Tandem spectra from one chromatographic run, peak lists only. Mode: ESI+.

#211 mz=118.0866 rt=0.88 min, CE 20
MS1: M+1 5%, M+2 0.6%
data = [(118.087, 1000), (102.761, 288)]

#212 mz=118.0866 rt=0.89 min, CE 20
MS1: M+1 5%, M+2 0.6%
data = [(102.299, 1000)]

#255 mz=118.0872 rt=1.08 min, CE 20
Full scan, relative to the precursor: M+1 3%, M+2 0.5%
data = [(118.087, 1000)]

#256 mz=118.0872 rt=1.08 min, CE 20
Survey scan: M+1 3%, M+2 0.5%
data = [(118.087, 1000), (118.081, 905)]

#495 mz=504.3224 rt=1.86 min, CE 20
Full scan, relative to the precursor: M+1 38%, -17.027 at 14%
data = [(375.173, 1000), (263.046, 580), (319.108, 544), (431.232, 414), (375.140, 410), (487.295, 326), (376.121, 239), (376.181, 210), (320.115, 198), (432.252, 60), (321.109, 59), (433.290, 42), (488.288, 42), (432.228, 40)]

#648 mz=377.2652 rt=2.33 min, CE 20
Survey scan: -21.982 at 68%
data = [(377.270, 1000), (123.079, 267), (160.076, 180), (319.276, 137)]

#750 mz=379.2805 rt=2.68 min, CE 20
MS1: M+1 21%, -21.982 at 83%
data = [(294.888, 1000), (173.093, 893), (299.922, 893), (195.131, 857), (233.969, 857), (167.177, 714), (165.131, 679)]

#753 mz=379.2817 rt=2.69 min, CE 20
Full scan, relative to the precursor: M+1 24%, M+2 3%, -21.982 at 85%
data = [(139.074, 1000), (153.087, 1000), (169.097, 1000), (377.299, 1000), (155.977, 862), (184.091, 793), (313.082, 689)]

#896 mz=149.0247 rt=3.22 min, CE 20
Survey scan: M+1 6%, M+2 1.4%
data = [(106.908, 1000)]

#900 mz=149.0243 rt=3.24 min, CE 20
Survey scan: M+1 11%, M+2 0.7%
data = [(106.068, 1000), (149.028, 870)]

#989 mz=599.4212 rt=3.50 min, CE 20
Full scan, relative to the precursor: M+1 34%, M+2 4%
data = [(599.428, 1000), (135.117, 37), (161.140, 30), (109.105, 23), (121.109, 17), (301.135, 17), (197.142, 14), (145.029, 14), (149.128, 14), (488.513, 14), (284.291, 13), (301.233, 11), (245.229, 11), (408.363, 10)]

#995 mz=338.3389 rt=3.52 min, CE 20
data = [(100.077, 1000), (121.099, 345), (111.118, 262), (153.130, 220), (137.142, 208), (231.986, 208), (167.147, 202), (119.076, 196), (156.152, 190), (156.137, 179), (107.089, 167), (279.125, 167), (149.124, 155), (251.246, 143)]

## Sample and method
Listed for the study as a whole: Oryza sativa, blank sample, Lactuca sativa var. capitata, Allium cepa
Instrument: Waters Xevo G2 Q-Tof
Sample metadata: cultivar: Koshihikari; organism: Oryza sativa; tissue: caryopsis
Title: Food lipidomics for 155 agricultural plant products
